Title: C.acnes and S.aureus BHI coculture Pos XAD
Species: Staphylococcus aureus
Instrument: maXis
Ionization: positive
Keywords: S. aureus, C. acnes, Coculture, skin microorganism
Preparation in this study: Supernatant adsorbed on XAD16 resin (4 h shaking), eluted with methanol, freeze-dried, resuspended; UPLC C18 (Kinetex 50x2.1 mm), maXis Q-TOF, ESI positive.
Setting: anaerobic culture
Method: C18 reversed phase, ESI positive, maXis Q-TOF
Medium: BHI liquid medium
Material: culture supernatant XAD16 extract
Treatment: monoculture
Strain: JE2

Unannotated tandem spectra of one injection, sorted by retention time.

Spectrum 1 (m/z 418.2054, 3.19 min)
286.150 100
173.093 65
268.136 19
185.092 19
202.118 17
287.152 16
228.132 15
388.184 15
155.083 14
209.091 14

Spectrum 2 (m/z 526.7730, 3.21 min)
203.103 100
223.155 35
341.220 28
251.149 21
110.073 16
361.197 12
244.130 12
244.165 10
204.104 9
342.221 8

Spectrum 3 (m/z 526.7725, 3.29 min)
203.103 100
223.155 28
110.072 24
341.217 19
251.149 17
361.196 16
244.129 15
204.105 12
270.190 7
240.133 6

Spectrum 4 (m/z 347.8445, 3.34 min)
110.073 100
129.103 89
215.138 82
244.165 79
262.142 74
157.098 55
205.100 54
189.087 52
147.113 49
214.130 47

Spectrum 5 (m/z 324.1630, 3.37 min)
272.135 100
273.137 12
229.155 10
210.090 9
200.151 8
213.087 8
183.149 7
271.151 7
178.091 5
255.109 5

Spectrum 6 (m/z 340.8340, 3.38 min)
155.083 100
127.088 78
110.073 65
120.082 55
175.119 45
244.165 40
132.082 33
129.104 27
260.138 25
159.078 23

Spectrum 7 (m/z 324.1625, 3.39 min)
272.135 100
273.138 13
229.155 9
200.151 9
210.090 8
213.088 8
183.149 7
178.090 7
271.151 6
255.109 6

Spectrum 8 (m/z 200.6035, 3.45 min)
120.082 100
110.073 99
103.057 22
162.103 18
121.087 8
111.078 7
130.066 6
166.061 5
170.061 4
95.063 3

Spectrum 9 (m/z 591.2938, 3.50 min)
332.145 100
223.155 45
591.295 33
185.093 31
251.150 28
235.092 27
110.073 20
424.718 18
333.148 17
361.197 13

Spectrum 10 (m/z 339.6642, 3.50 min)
120.082 100
177.103 65
175.120 39
171.077 17
158.093 13
143.083 13
326.145 11
121.085 11
300.118 10
187.071 9

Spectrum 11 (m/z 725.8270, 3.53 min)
511.251 100
454.230 79
187.108 76
357.177 59
616.293 43
563.772 33
644.800 28
512.254 26
725.827 25
564.275 24

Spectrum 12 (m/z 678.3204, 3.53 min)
678.320 100
457.204 30
175.119 14
300.119 10
171.077 10
244.128 7
474.231 6
177.103 5
458.208 5
414.197 4

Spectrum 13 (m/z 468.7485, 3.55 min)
203.103 100
155.082 46
260.125 45
127.088 39
242.114 28
129.104 17
453.256 14
169.135 10
197.102 9
436.252 9

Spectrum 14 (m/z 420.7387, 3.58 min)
157.135 100
217.119 98
129.103 78
226.155 31
199.108 19
110.073 18
185.129 17
419.205 14
203.103 13
195.113 12

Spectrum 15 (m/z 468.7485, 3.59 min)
155.083 100
203.103 85
127.088 81
244.166 71
129.104 70
187.108 50
110.073 45
171.076 41
244.132 40
260.123 35

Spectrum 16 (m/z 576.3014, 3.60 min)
314.170 100
217.118 47
363.177 27
266.124 23
315.170 17
235.119 17
576.302 15
419.719 14
573.314 12
500.236 9

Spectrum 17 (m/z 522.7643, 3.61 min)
332.145 100
235.093 40
185.093 34
472.239 31
242.150 28
148.061 23
240.135 20
373.170 20
129.104 19
157.098 16

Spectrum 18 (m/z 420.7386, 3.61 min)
129.104 100
157.135 96
217.119 82
226.155 28
199.109 22
110.072 20
136.077 17
203.103 16
171.079 14
244.130 13

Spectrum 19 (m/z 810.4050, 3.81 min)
640.293 100
470.224 78
810.403 36
641.294 31
567.293 22
471.226 17
244.129 16
171.077 13
438.199 12
373.172 12

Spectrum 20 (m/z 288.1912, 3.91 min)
129.104 100
118.088 79
175.109 53
143.119 43
120.082 25
171.114 12
157.097 12
110.073 10
130.106 9
215.137 8

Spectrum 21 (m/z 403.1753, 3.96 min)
129.103 100
159.093 66
272.135 48
288.202 47
256.144 40
289.118 34
240.135 31
125.072 26
401.287 18
271.177 18

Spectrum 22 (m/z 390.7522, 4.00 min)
244.129 100
147.078 37
341.253 21
227.102 19
183.149 18
181.134 15
197.165 14
211.144 13
245.131 12
130.051 12

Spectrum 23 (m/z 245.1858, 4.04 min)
197.093 100
141.066 32
120.083 15
198.095 10
169.099 4
129.102 3

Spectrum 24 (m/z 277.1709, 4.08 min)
211.144 100
183.150 67
244.129 38
169.134 33
227.103 29
130.050 22
147.077 21
212.148 12
197.129 12
184.152 9

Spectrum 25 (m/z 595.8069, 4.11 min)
171.078 100
177.103 97
432.245 90
493.762 76
272.125 64
120.083 48
215.139 44
494.262 43
244.129 37
163.109 35

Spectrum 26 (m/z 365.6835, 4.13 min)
244.165 100
167.082 71
129.103 56
136.077 44
120.082 40
217.134 34
110.073 28
147.114 23
226.155 21
156.079 20

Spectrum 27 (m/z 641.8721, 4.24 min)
244.129 100
329.181 15
245.131 13
147.077 11
258.144 11
472.238 7
173.129 7
227.103 5
440.249 5
314.170 5

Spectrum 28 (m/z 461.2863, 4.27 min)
223.156 100
110.073 65
251.150 55
178.135 34
224.159 12
183.150 11
206.128 10
211.144 8
252.154 7
330.192 6

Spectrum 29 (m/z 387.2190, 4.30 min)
214.130 100
183.150 39
311.182 29
197.104 29
142.098 28
169.109 18
215.138 18
157.108 17
120.082 16
136.077 16

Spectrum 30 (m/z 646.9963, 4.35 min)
230.114 100
428.213 67
331.161 27
644.304 19
323.171 18
429.217 18
419.719 18
226.119 16
468.244 15
616.831 15

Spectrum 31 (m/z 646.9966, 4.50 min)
447.223 100
428.212 62
343.197 46
448.226 29
230.113 22
211.144 22
645.333 21
331.160 21
183.149 21
644.339 19

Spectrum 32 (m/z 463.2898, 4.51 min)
226.119 100
339.202 48
129.103 26
231.170 18
453.281 17
198.124 16
118.088 13
243.136 12
227.122 11
215.140 10

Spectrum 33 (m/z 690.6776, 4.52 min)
428.214 100
331.161 36
323.171 30
429.215 26
673.343 18
682.351 18
226.119 16
120.082 16
341.181 15
212.139 13

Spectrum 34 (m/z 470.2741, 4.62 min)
229.155 100
245.128 37
228.102 21
155.082 14
410.250 13
172.112 12
230.159 12
342.203 10
467.272 7
127.088 6

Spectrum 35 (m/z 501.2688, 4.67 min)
229.155 100
215.139 71
136.077 41
169.134 34
197.129 26
155.083 25
292.128 20
230.114 19
272.160 19
249.158 16

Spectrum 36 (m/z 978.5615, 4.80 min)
326.207 100
653.362 51
229.155 45
453.244 29
327.210 19
340.161 19
654.363 18
530.295 18
636.342 16
635.352 15

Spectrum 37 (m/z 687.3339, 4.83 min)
229.155 100
440.250 29
217.083 18
212.103 18
230.158 13
534.220 12
288.119 10
441.253 8
647.304 7
343.197 5

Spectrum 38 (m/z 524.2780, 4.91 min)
171.151 100
425.210 98
245.115 95
425.710 47
263.139 43
199.144 42
376.683 36
229.154 32
235.144 25
217.134 23

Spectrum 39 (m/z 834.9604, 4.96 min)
834.961 100
292.128 64
229.154 61
421.170 60
624.879 29
136.077 26
730.376 22
625.379 20
181.098 16
422.173 13

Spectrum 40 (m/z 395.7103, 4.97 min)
245.128 100
217.134 91
261.123 88
229.155 84
136.077 82
233.128 65
155.083 47
120.082 39
318.145 32
302.150 27

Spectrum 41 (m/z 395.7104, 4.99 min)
245.128 100
217.134 95
229.155 94
136.077 89
261.124 82
233.129 81
155.082 49
120.083 31
318.143 29
302.149 27

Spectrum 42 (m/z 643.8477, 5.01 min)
244.129 100
344.181 45
583.321 42
227.102 33
166.054 29
229.155 22
245.129 21
455.263 18
505.232 17
584.328 16

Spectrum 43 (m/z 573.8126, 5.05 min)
474.744 100
475.245 56
171.150 45
344.181 36
426.217 32
227.103 24
199.144 23
455.264 18
475.747 17
199.108 16

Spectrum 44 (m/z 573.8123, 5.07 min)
474.744 100
171.150 58
475.246 53
344.181 47
227.103 32
426.217 30
199.144 29
455.263 20
199.108 20
342.180 17

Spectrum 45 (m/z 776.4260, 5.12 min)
245.113 100
583.323 27
725.419 25
230.114 14
726.422 11
707.411 11
246.117 11
331.160 11
584.328 10
279.090 9

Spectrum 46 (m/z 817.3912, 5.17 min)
244.128 100
727.218 80
629.241 45
728.225 22
229.154 22
245.130 17
630.242 17
817.390 16
808.494 15
230.115 15

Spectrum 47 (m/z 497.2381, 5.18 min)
116.072 100
136.076 60
358.134 57
230.077 45
233.129 40
247.104 30
261.124 20
341.109 19
185.056 18
243.149 17

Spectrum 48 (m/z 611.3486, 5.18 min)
245.113 100
583.323 37
199.145 34
344.180 31
342.180 18
296.196 18
227.103 18
455.264 18
197.129 16
171.150 16

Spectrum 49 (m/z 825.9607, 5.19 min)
344.181 100
725.419 73
583.324 31
726.422 29
707.408 27
227.103 20
626.350 19
345.184 18
230.114 13
708.407 13

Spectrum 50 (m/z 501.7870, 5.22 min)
229.155 100
185.165 49
383.229 40
217.134 35
245.128 31
213.160 31
136.077 27
286.176 27
155.083 21
399.201 17

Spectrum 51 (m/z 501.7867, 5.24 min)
229.155 100
185.165 44
383.228 36
217.134 34
245.128 31
213.160 30
136.077 27
286.177 24
155.082 22
399.203 15

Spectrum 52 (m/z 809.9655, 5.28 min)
360.191 100
361.194 21
263.139 14
459.259 4
638.352 4
200.140 3

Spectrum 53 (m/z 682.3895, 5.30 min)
360.191 100
263.139 46
244.130 38
229.155 25
361.195 24
453.246 19
245.131 18
239.176 15
653.361 15
340.159 14

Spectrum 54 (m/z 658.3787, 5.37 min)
245.113 100
583.322 33
332.145 32
342.181 18
455.264 16
246.116 12
584.325 12
472.289 8
655.390 8
344.182 7

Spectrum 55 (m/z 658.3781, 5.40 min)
245.114 100
332.145 46
583.324 40
229.155 30
342.181 19
246.116 18
455.266 16
584.327 16
638.349 10
185.094 8

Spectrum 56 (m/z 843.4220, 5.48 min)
843.426 100
744.360 5
603.351 5
215.140 2
745.361 2
437.204 2
604.354 2
438.209 1
409.213 1
169.136 1

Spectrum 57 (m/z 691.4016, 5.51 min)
344.182 100
215.139 90
583.324 68
272.161 60
478.265 56
227.102 50
244.131 41
393.247 31
455.261 26
342.180 25

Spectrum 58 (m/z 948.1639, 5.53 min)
344.182 100
274.093 61
204.087 43
583.322 31
292.102 24
926.498 24
383.227 21
345.181 20
227.103 19
186.077 17

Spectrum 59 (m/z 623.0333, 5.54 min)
623.033 100
540.006 90
477.989 34
558.016 29
393.970 19
475.994 19
455.986 15
541.010 13
415.974 9
331.955 8

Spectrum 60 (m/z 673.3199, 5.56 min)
244.129 100
267.133 26
147.078 19
245.133 13
227.103 7
229.155 6

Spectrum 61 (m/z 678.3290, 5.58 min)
229.155 100
534.220 23
440.250 22
199.072 19
212.103 17
647.304 11
244.130 11
270.108 10
230.159 9
167.083 7

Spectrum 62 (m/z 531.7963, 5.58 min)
215.139 100
229.155 38
183.113 30
275.175 16
216.143 15
308.200 12
272.162 11
169.134 10
409.248 9
391.231 9

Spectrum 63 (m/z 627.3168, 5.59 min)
340.132 100
217.138 74
425.221 30
209.093 28
181.098 17
341.138 15
625.375 14
104.055 14
453.215 11
244.129 10

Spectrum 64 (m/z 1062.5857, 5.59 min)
638.352 100
852.484 93
853.494 51
639.353 43
848.448 35
519.293 31
244.130 31
537.303 31
215.140 30
409.246 27

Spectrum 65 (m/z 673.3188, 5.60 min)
244.129 100
267.133 23
147.078 21
245.132 11
227.103 7
130.051 3
268.137 3

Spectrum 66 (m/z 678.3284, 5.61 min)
229.155 100
244.130 32
534.220 21
440.250 19
199.071 18
245.132 16
212.102 16
230.159 13
167.083 10
647.306 10

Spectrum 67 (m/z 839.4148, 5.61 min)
284.123 100
643.330 72
397.207 68
245.114 30
369.211 30
496.274 27
644.330 23
398.211 17
256.128 14
285.127 13

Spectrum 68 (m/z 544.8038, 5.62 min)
244.129 100
169.135 21
197.128 19
147.079 17
437.204 16
296.198 14
409.207 13
245.119 13
338.134 11
229.155 10

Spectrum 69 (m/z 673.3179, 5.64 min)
244.129 100
267.133 28
147.077 15
245.132 11
227.104 8
229.156 5
268.135 5
341.181 4
183.151 3

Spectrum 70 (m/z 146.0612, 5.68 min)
118.066 100
117.059 81
119.069 10

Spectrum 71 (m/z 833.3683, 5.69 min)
260.124 100
411.186 46
340.149 36
383.190 19
326.206 15
261.125 14
185.093 10
229.154 10
215.137 9
197.130 9

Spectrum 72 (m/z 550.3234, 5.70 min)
229.155 100
230.157 12
183.150 11
245.115 10
209.093 9
181.096 9
226.119 6
342.237 5
144.105 5
217.134 4

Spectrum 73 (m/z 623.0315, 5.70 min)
623.031 100
540.005 91
477.989 38
558.015 27
393.970 22
455.987 21
475.993 18
229.154 14
415.971 13
541.008 13

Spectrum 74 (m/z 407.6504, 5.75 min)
197.130 100
204.139 39
364.135 35
293.146 32
342.129 18
148.078 17
317.082 14
198.135 13
261.159 13
225.121 12

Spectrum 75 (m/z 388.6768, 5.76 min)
203.103 100
197.129 97
136.077 78
340.150 51
225.124 45
341.154 9
198.133 9
185.093 9
204.106 9
159.078 7

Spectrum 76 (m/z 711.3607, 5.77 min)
428.214 100
331.162 25
429.217 23
229.155 19
323.171 19
698.389 17
673.337 16
599.318 13
226.120 10
195.114 9

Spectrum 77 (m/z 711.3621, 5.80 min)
428.213 100
229.155 28
429.216 24
331.161 24
323.172 22
673.336 21
698.387 18
599.316 14
709.318 13
226.118 13

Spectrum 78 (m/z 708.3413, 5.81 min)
428.213 100
229.155 66
331.158 24
673.338 23
323.170 21
698.388 19
429.216 16
245.113 16
440.248 16
599.319 15

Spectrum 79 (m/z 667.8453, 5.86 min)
341.182 100
244.129 68
342.184 24
278.149 13
147.077 12
665.329 12
229.156 11
599.318 10
526.270 9
296.161 9

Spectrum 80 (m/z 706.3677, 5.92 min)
230.114 100
411.222 38
365.218 26
383.228 23
337.223 23
594.324 17
609.339 15
231.116 13
312.155 11
574.285 10

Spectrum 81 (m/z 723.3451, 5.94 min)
229.155 100
440.249 38
534.217 20
212.102 19
360.141 16
289.102 15
439.289 14
230.157 13
441.252 10
535.221 7

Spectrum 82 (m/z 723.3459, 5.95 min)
229.155 100
440.249 35
289.103 24
212.103 24
534.220 22
360.140 18
439.291 14
230.159 13
720.359 11
441.252 8

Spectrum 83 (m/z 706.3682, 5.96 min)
230.114 100
411.221 38
383.229 27
337.224 25
365.217 24
594.322 18
229.156 13
245.116 12
609.334 12
183.148 12

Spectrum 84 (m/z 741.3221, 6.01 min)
195.077 100
167.083 61
229.155 31
496.184 23
244.129 22
381.154 22
353.158 18
229.121 17
230.115 14
344.145 12

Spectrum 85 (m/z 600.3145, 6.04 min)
247.119 100
183.149 41
275.113 36
211.143 31
217.135 22
229.155 15
248.122 15
244.130 12
326.205 11
245.130 10

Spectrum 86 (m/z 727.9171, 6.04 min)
244.130 100
229.155 57
215.141 25
245.113 24
325.140 23
440.250 21
230.115 21
437.205 20
245.135 18
272.158 17

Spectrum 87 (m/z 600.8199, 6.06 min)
383.228 100
229.154 81
247.118 53
275.114 43
411.221 36
211.144 35
183.149 29
384.230 25
217.136 24
245.127 22

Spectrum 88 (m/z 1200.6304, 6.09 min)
383.228 100
627.346 69
628.354 20
384.230 19
574.288 18
411.221 14
790.409 13
229.155 12
575.290 8
399.201 7

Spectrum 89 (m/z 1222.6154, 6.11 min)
1222.613 100
383.225 31
440.248 27
229.153 18
628.351 16
245.114 14
629.355 10
627.346 10
384.235 10
244.127 9

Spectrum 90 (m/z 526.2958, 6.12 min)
245.113 100
342.180 30
197.165 26
455.262 23
225.159 15
246.119 11
456.267 11
427.265 10
195.111 9
209.091 8

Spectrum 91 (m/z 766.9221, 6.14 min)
344.181 100
508.275 92
409.208 78
583.324 66
607.345 36
381.213 28
227.103 24
509.277 24
480.279 23
584.328 20

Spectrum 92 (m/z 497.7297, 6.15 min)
116.073 100
136.077 66
359.120 53
229.154 52
244.091 40
233.128 36
248.087 24
478.191 21
261.126 19
279.131 17

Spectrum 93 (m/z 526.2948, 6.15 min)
245.113 100
523.253 37
197.168 31
410.168 27
342.183 24
455.263 23
120.083 17
225.160 16
524.258 13
411.169 13

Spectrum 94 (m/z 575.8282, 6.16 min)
227.104 100
215.141 98
344.179 87
222.123 85
326.206 76
229.154 67
455.267 47
199.107 41
342.179 41
427.270 39

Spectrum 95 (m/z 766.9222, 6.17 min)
409.207 100
344.182 96
508.275 88
583.323 72
607.343 38
381.210 34
227.103 33
584.323 28
169.134 26
509.282 24

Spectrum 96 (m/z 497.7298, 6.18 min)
116.073 100
136.077 40
233.130 34
229.154 33
244.093 21
359.121 20
248.089 18
478.191 15
261.127 14
185.057 13

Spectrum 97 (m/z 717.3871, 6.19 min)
245.113 100
508.274 48
409.207 42
583.323 41
381.211 22
310.139 15
607.344 14
584.328 13
455.263 13
509.277 13

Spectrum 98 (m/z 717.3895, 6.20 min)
245.113 100
508.275 44
409.207 44
583.323 38
381.212 19
584.326 16
607.345 15
509.280 13
455.265 12
310.140 12

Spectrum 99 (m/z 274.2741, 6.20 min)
274.274 100
256.263 15
184.074 6
106.090 5
230.250 4
102.093 4
257.268 3
156.083 3
202.087 3
212.239 2

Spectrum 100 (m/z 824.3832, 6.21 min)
229.155 100
491.177 58
440.249 55
562.214 41
534.218 24
473.167 21
212.103 19
492.179 18
647.303 16
441.255 15

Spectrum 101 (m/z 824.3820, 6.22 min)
229.155 100
491.176 57
440.250 54
562.214 32
534.218 23
473.166 23
212.103 19
492.181 16
647.300 14
441.254 12

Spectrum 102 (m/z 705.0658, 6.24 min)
245.113 100
229.154 41
226.156 35
583.322 30
244.130 24
254.149 16
455.266 15
342.182 14
197.128 12
409.249 12

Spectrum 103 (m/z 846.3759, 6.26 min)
670.339 100
234.109 50
245.114 31
244.132 30
229.152 28
671.345 26
595.272 26
693.253 24
452.179 21
757.368 19

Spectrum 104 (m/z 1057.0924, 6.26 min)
245.114 100
583.327 29
827.432 27
828.439 14
584.336 11
246.117 10
229.156 10
373.170 8
355.164 7
455.267 6

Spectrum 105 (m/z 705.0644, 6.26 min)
229.155 100
245.115 99
440.250 28
534.219 26
212.103 23
583.323 20
226.158 20
230.157 17
244.129 17
230.113 15

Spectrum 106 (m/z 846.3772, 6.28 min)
670.340 100
234.110 75
693.251 58
245.114 45
452.181 40
229.155 38
420.212 35
595.270 31
671.348 31
217.083 26

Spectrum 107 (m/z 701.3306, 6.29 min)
229.155 100
440.249 36
212.103 35
316.112 27
245.077 19
534.220 18
245.115 15
288.120 15
227.063 15
230.158 15

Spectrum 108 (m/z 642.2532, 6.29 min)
167.082 100
195.077 83
262.102 19
353.157 11
196.078 11
381.151 10
215.135 10
168.086 9
229.156 8
197.127 6

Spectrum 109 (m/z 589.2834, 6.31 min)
304.152 100
240.132 49
189.124 49
263.142 45
286.139 45
258.145 41
173.056 40
145.063 36
229.156 36
417.234 33

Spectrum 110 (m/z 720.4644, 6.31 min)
244.129 100
281.223 48
253.228 27
245.129 16
440.251 16
477.343 12
229.153 12
140.145 12
169.135 11
212.104 10

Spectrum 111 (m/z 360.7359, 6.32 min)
253.227 100
281.220 63
140.144 45
244.129 31
282.228 18
154.160 17
214.048 11
227.104 11
170.059 10
250.103 10

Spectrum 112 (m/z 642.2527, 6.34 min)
195.077 100
167.082 97
640.278 28
229.158 28
136.079 25
244.129 24
289.128 22
262.104 21
245.112 19
211.147 19

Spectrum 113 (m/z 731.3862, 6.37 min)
245.113 100
583.321 29
229.155 29
536.269 27
437.203 20
409.207 15
246.114 15
244.127 12
584.326 12
455.264 12

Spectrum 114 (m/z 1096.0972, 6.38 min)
344.181 100
926.503 22
345.188 19
583.323 18
506.232 17
227.102 16
638.347 15
927.500 15
472.238 13
409.243 13

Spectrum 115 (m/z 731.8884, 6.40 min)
406.193 100
384.211 37
245.114 36
267.136 19
229.157 18
215.139 12
366.202 11
536.270 11
437.201 11
583.327 10

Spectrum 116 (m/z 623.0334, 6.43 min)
623.033 100
540.006 91
477.989 38
558.017 29
475.992 19
393.971 18
455.987 15
415.972 15
541.011 11
413.978 10

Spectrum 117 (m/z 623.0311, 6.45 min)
623.032 100
540.006 96
477.989 42
558.018 32
475.994 22
393.969 22
455.988 16
413.976 14
415.973 14
541.011 13

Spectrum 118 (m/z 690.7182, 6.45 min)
245.113 100
229.156 47
342.179 27
406.198 26
583.320 25
455.267 21
246.115 20
230.159 16
440.248 14
638.352 12
